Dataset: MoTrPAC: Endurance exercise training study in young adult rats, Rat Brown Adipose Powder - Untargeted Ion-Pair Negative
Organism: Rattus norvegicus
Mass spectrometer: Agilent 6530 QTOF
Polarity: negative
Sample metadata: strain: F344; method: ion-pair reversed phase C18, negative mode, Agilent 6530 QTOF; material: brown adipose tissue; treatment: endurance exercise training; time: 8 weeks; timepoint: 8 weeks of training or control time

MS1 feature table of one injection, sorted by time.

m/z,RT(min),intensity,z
225.927,10.62,6.2e3,-
719.908,10.62,2.3e3,-
429.151,10.62,2.0e3,-
348.153,10.62,1.9e3,-
804.885,10.62,1.8e3,-
962.901,10.66,5.8e3,-
1047.877,10.66,4.2e3,1
1132.856,10.66,3.6e3,-
1041.859,10.66,2.3e3,-
701.951,10.66,2.2e3,-
786.929,10.66,2.1e3,1
1181.043,10.66,1.8e3,-
793.101,10.67,7.5e3,1
708.123,10.67,6.6e3,1
771.119,10.67,6.3e3,1
878.078,10.67,4.5e3,1
963.055,10.67,4.1e3,-
1048.032,10.67,2.5e3,1
1057.155,10.72,5.3e3,1
885.094,10.72,3.6e3,1
828.114,10.72,2.9e3,1
1142.133,10.72,2.9e3,-
1055.047,10.72,2.2e3,1
1061.065,10.74,7.6e3,1
495.102,10.74,6.8e3,2
1146.042,10.74,5.1e3,1
970.068,10.74,2.7e3,-
904.105,10.74,2.0e3,-
482.962,10.79,1.9e3,-
634.929,10.84,3.1e3,1
782.132,10.84,2.8e3,1
417.119,10.84,2.7e3,-
804.884,10.86,2.6e3,1
889.862,10.86,2.0e3,-
624.904,10.86,1.9e3,-
521.008,10.86,1.9e3,-
612.948,10.87,6.4e3,1
719.908,10.87,3.2e3,1
750.134,10.91,2.8e3,1
873.025,10.91,2.8e3,-
958.004,10.91,2.0e3,1
851.044,10.92,3.8e3,-
886.115,10.96,2.7e3,1
885.111,10.96,2.5e3,-
652.045,10.97,2.0e3,1
748.114,11.04,2.8e3,1
462.191,11.07,3.1e3,1
130.992,11.07,2.2e3,-
141.017,11.14,1.8e3,-
187.007,11.19,3.1e3,-
459.193,11.20,2.6e3,-
379.296,11.20,2.3e3,-
178.978,11.20,1.9e3,-
100.934,11.22,8.2e3,-
194.989,11.22,6.0e3,-
395.148,11.22,5.7e3,1
161.914,11.22,5.4e3,-
1081.718,11.22,2.8e3,-
241.011,11.22,2.7e3,-
128.950,11.22,2.6e3,-
125.984,11.22,2.4e3,-
63.993,11.24,6.3e3,-
126.989,11.24,4.3e3,-
800.145,11.24,4.2e3,1
996.740,11.24,3.5e3,-
1166.695,11.25,3.0e3,-
116.928,11.27,4.2e3,-
99.926,11.27,2.7e3,-
62.988,11.29,5.4e3,-
226.995,11.29,5.0e3,-
1146.067,11.29,4.0e3,1
133.924,11.29,2.3e3,-
112.986,11.29,2.2e3,-
1127.093,11.30,4.9e3,1
259.001,11.30,2.4e3,-
207.012,11.32,4.3e3,-
1131.100,11.32,3.0e3,1
1149.074,11.32,2.8e3,1
1082.165,11.32,2.7e3,1
1109.121,11.32,2.7e3,1
165.978,11.32,2.4e3,-
546.074,11.32,2.1e3,-
1153.083,11.34,2.4e3,1
889.027,11.37,2.0e3,1
1149.974,11.39,7.8e3,1
395.880,11.39,2.8e3,-
867.043,11.39,2.0e3,-
852.140,11.40,3.8e3,1
399.322,11.45,6.0e3,1
415.212,11.45,2.9e3,-
402.297,11.49,7.2e3,1
339.301,11.49,3.3e3,1
937.059,11.50,6.8e3,1
915.076,11.50,6.1e3,1
852.082,11.50,5.7e3,1
1022.036,11.50,5.3e3,1
1107.014,11.50,3.8e3,1
1191.991,11.50,3.1e3,1
1055.346,11.52,2.7e3,1
231.944,11.54,5.4e3,-
967.054,11.54,2.3e3,1
797.101,11.54,2.1e3,1
882.078,11.55,3.4e3,1
369.240,11.55,3.3e3,-
919.021,11.55,2.6e3,1
712.124,11.55,2.6e3,1
1052.032,11.55,2.0e3,1
637.288,11.57,3.1e3,1
818.011,11.57,2.4e3,-
343.261,11.65,2.4e3,-
1122.189,11.67,2.9e3,1
477.184,11.69,7.2e3,1
168.990,11.69,5.8e3,-
357.313,11.74,4.4e3,1
784.149,11.74,2.7e3,1
201.023,11.79,7.5e3,-
756.184,11.79,2.5e3,-
485.334,11.80,2.9e3,-
259.001,11.82,2.1e3,-
1038.019,11.84,2.0e3,-
62.987,11.87,2.0e3,-
244.986,11.92,5.4e3,-
180.990,11.92,3.4e3,-
741.809,11.95,8.1e3,-
868.064,11.95,1.9e3,-
343.260,11.97,4.1e3,1
509.191,11.99,2.7e3,-
911.764,12.00,5.8e3,-
401.899,12.02,7.8e3,-
826.787,12.02,6.3e3,-
996.741,12.02,5.6e3,-
656.831,12.04,8.3e3,-
1081.720,12.04,4.3e3,-
357.312,12.04,3.3e3,1
1166.696,12.04,3.3e3,-
953.040,12.04,1.8e3,-
990.724,12.10,2.8e3,-
143.992,12.10,2.7e3,-
1075.701,12.10,2.6e3,-
1160.680,12.10,2.1e3,-
463.015,12.12,4.6e3,1
301.981,12.12,4.4e3,-
465.988,12.12,3.5e3,-
305.023,12.12,2.0e3,-
381.010,12.14,8.3e3,1
299.007,12.14,8.0e3,1
222.953,12.14,6.2e3,-
383.985,12.14,4.9e3,-
456.997,12.14,4.4e3,1
377.968,12.14,4.2e3,-
386.959,12.14,2.5e3,-
984.707,12.14,2.4e3,-
1069.685,12.14,2.2e3,-
468.964,12.14,2.1e3,-
644.091,12.14,1.9e3,-
374.993,12.15,7.3e3,-
729.775,12.15,3.7e3,-
459.971,12.15,3.3e3,-
380.942,12.15,2.7e3,-
389.866,12.15,2.6e3,-
545.019,12.15,2.5e3,-
808.030,12.15,2.3e3,-
539.001,12.15,2.2e3,-
474.843,12.17,3.1e3,-
541.975,12.17,2.2e3,-
723.053,12.17,1.9e3,-
310.904,12.19,6.8e3,-
836.150,12.19,5.6e3,1
559.821,12.19,3.9e3,-
644.798,12.19,3.6e3,-
814.753,12.19,3.5e3,-
234.976,12.19,1.9e3,-
395.882,12.22,7.4e3,-
899.731,12.22,2.2e3,-
389.242,12.24,3.6e3,1
480.860,12.25,5.5e3,-
243.900,12.27,3.3e3,-
119.036,12.27,2.4e3,-
424.052,12.27,1.9e3,-
430.328,12.30,3.5e3,-
427.355,12.32,2.6e3,-
386.229,12.32,2.4e3,-
565.837,12.34,5.5e3,-
735.792,12.34,5.2e3,-
276.992,12.34,2.2e3,-
210.151,12.35,5.0e3,-
650.815,12.35,4.9e3,-
1160.678,12.35,2.4e3,-
481.014,12.35,1.9e3,1
408.056,12.39,5.0e3,-
1075.702,12.39,3.0e3,-
311.122,12.39,2.3e3,-
820.769,12.40,4.5e3,-
990.725,12.40,3.1e3,-
410.053,12.40,2.0e3,-
477.029,12.42,2.1e3,-
373.010,12.42,2.0e3,-
433.014,12.44,2.0e3,-
850.164,12.45,2.7e3,-
1173.040,12.45,2.0e3,-
